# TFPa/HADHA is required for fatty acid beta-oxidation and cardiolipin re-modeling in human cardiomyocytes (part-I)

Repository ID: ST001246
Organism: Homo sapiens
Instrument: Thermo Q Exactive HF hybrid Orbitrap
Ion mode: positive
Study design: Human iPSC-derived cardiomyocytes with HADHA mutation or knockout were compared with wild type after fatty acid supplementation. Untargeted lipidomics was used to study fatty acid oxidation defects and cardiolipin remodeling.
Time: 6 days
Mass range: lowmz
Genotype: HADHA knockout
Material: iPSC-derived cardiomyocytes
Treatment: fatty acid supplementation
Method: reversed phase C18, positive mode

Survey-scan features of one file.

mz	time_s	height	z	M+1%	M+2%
538.3680	250	4.1e5	1	37	-
340.3574	250	2.9e5	-	-	-
361.2736	250	1.9e6	1	24	-
797.5323	250	1.2e6	1	57	13
463.3781	250	4.4e5	-	-	-
779.5218	250	2.9e5	-	-	-
755.5413	250	2.4e5	-	-	-
719.5701	250	1.9e5	-	-	-
893.3610	251	1.5e6	1	15	-
907.3288	251	4.7e5	1	59	18
778.5376	251	4.2e5	-	-	-
480.4042	251	3.4e5	-	-	-
195.1226	251	2.1e5	-	-	-
217.3393	251	1.1e6	2	19	-
217.3460	251	6.7e5	-	-	-
217.5901	251	6.6e5	-	-	-
221.5956	251	5.4e5	-	-	-
788.5434	251	5.0e5	1	42	-
928.4422	251	4.8e5	-	-	-
217.5968	251	4.2e5	-	-	-
823.5483	251	3.7e5	1	29	-
221.8466	251	3.2e5	-	-	-
214.0775	252	1.2e6	-	-	-
214.1053	252	4.2e5	-	-	-
233.1121	252	4.1e5	-	-	-
212.0742	252	3.1e5	-	-	-
457.3888	252	1.0e6	1	46	-
387.2890	252	4.5e5	-	-	-
221.6026	252	3.1e5	-	-	-
214.1085	252	2.2e5	-	-	-
495.3446	252	2.1e5	-	-	-
913.4103	252	2.6e6	-	-	-
942.4623	252	1.7e6	1	62	25
840.5747	252	1.3e6	1	53	-
984.5086	252	1.2e6	1	88	31
559.5196	252	1.1e6	1	36	-
935.7525	252	7.5e5	1	62	-
927.4260	252	7.2e5	-	-	-
928.4295	252	6.9e5	-	-	-
124.0870	252	3.7e5	-	-	-
929.4444	252	3.7e5	-	-	-
557.1851	252	3.6e5	-	-	-
1054.4230	252	2.9e5	-	-	-
367.3360	252	2.9e5	-	-	-
239.1151	252	2.6e5	-	-	-
998.5240	252	2.6e5	1	79	-
1024.4779	252	2.3e5	-	-	-
845.5301	252	2.2e5	-	-	-
197.6365	252	2.1e5	-	-	-
158.1539	252	2.0e5	-	-	-
755.5194	253	1.6e6	1	46	12
502.4462	253	9.3e5	1	36	-
209.0807	253	6.1e5	-	-	-
448.3909	253	4.5e5	-	-	-
447.3468	254	5.0e5	1	41	-
135.0838	254	4.9e5	-	-	-
925.7466	254	2.6e5	-	-	-
811.4834	254	2.5e5	-	-	-
558.5096	254	2.1e5	-	-	-
817.4966	254	9.9e5	1	56	-
818.5903	254	7.2e5	1	46	-
469.3651	254	6.5e5	1	36	-
492.4407	254	6.4e5	1	38	-
784.5848	254	5.7e5	1	57	-
860.6371	254	2.7e5	1	73	-
444.4045	255	4.1e5	1	17	-
561.5344	255	2.1e5	-	-	-
427.3779	255	3.8e5	1	29	-
383.3304	255	3.1e5	-	-	-
214.1018	255	8.2e5	-	-	-
129.1022	255	5.0e5	-	-	-
677.5590	255	4.4e5	1	40	-
854.5702	255	3.0e5	1	73	-
472.4358	255	2.0e5	-	-	-
728.5225	256	2.3e6	1	40	-
903.4977	256	7.6e5	1	46	-
734.5694	256	2.5e5	-	-	-
776.5704	256	2.5e5	-	-	-
549.4877	256	2.2e5	-	-	-
232.1195	256	8.1e5	-	-	-
200.0737	256	5.3e5	-	-	-
214.9527	256	2.0e5	-	-	-
748.5488	257	9.2e5	1	46	7
447.3832	257	5.9e5	-	-	-
188.6310	257	2.6e5	-	-	-
547.5196	257	1.7e6	1	36	7
776.5198	257	1.0e6	1	40	-
726.5046	258	3.2e5	-	-	-
259.1474	258	2.4e5	-	-	-
761.5881	258	2.2e5	-	-	-
188.0547	259	4.4e5	-	-	-
187.0575	259	3.9e5	-	-	-
464.3733	259	2.3e5	-	-	-
760.5848	259	4.6e5	-	-	-
492.4045	260	6.1e5	1	35	-
573.5353	260	2.6e5	1	47	-
788.5576	260	2.4e5	1	29	-
365.3051	260	2.2e5	-	-	-
774.5648	260	2.3e6	1	49	12
575.5034	260	1.6e6	1	47	9
852.5594	260	1.3e6	1	48	14
835.5329	260	6.6e5	1	55	-
187.0616	260	6.4e5	-	-	-
800.5815	260	4.7e5	1	48	-
445.3678	260	2.2e5	-	-	-
236.1675	260	1.0e6	1	10	-
708.5540	260	7.1e5	1	43	-
929.5123	260	5.9e5	1	61	19
784.5124	260	5.4e5	1	49	-
857.5154	260	4.4e5	1	60	-
191.0703	260	4.2e5	-	-	-
930.6050	260	2.9e5	1	79	-
184.0733	260	2.1e5	-	-	-
721.5859	261	1.3e6	1	45	14
182.6312	261	6.7e5	-	-	-
821.5311	261	4.7e5	1	56	13
182.6364	261	4.5e5	-	-	-
799.5476	261	4.0e5	1	44	-
742.5383	261	3.6e5	1	64	-
840.5751	261	3.3e5	1	41	-
844.6061	261	2.8e5	1	51	-
182.8820	261	2.8e5	-	-	-
393.2899	261	2.6e5	-	-	-
182.8870	261	2.0e5	-	-	-
894.9988	261	1.9e5	-	-	-
816.5751	261	1.2e6	1	45	-
363.2892	261	6.4e5	1	25	-
747.6012	261	5.2e5	1	56	-
228.1048	262	3.7e5	-	-	-
381.2830	262	3.3e5	-	-	-
752.5201	262	2.3e6	1	44	-
830.5692	262	1.9e6	1	54	18
716.2295	263	5.1e5	1	59	70
559.5198	263	3.3e5	-	-	-
214.1014	263	8.1e5	-	-	-
810.4800	263	2.0e5	1	29	-
435.3218	263	2.0e5	-	-	-
479.3924	264	3.6e5	-	-	-
601.5189	264	1.6e6	1	48	8
861.5485	264	7.5e5	1	44	7
810.5276	264	6.7e5	1	50	-
928.5904	264	1.9e5	-	-	-
878.5750	265	1.8e6	1	54	17
883.5303	265	9.1e5	1	52	-
760.5129	265	7.8e5	1	42	-
905.5124	265	3.3e5	1	70	-
283.2744	265	2.5e5	-	-	-
782.4938	265	2.1e5	1	28	-
436.3419	265	1.6e6	-	-	-
856.5847	265	8.8e5	1	59	16
692.5226	265	4.9e5	1	39	-
152.0473	265	3.2e5	-	-	-
712.4919	265	2.1e5	1	46	-
125.1073	265	2.9e5	-	-	-
323.1965	265	2.7e5	-	-	-
317.1149	265	2.5e5	-	-	-
258.0975	265	2.4e5	-	-	-
180.1594	266	4.8e5	-	-	-
242.1205	266	2.4e5	-	-	-
167.0339	266	2.3e5	-	-	-
741.5525	266	8.6e5	1	40	-
437.3454	266	5.5e5	-	-	-
481.4730	266	3.5e5	1	32	-
198.1767	266	2.6e5	-	-	-
702.5681	266	2.6e5	-	-	-
413.2661	267	9.5e5	-	-	-
132.1382	267	4.8e5	-	-	-
367.2672	267	5.5e5	-	-	-
664.5277	268	1.6e6	1	36	6
230.1401	268	3.9e5	-	-	-
790.5340	268	3.1e5	2	76	-
184.0734	268	2.2e5	-	-	-
746.5110	268	2.2e5	-	-	-
703.5735	268	2.1e5	-	-	-
214.9548	268	2.0e5	-	-	-
786.5289	268	5.6e5	-	-	-
195.1348	268	4.6e5	-	-	-
201.6386	268	4.1e5	-	-	-
860.4942	268	3.6e5	1	73	40
189.1349	268	3.5e5	-	-	-
195.1405	268	2.7e5	-	-	-
815.5443	268	2.6e5	2	81	-
836.4944	268	2.6e5	-	-	-
844.5242	268	2.4e5	1	36	-
201.8895	268	2.2e5	-	-	-
195.3857	268	2.2e5	-	-	-
886.5092	269	3.1e5	1	67	51
201.6446	269	2.8e5	-	-	-
787.5303	270	2.5e5	1	67	-
846.5227	270	2.0e5	-	-	-
738.5073	270	8.3e5	1	48	-
575.5038	270	5.5e5	1	32	-
414.2696	270	2.7e5	-	-	-
756.6339	270	2.4e5	-	-	-
821.5300	270	2.2e5	-	-	-
189.1403	270	2.1e5	-	-	-
832.5852	270	2.0e6	1	49	17
313.2735	270	1.2e6	1	19	-
766.5595	270	8.4e5	1	51	-
749.5333	270	7.0e5	1	37	-
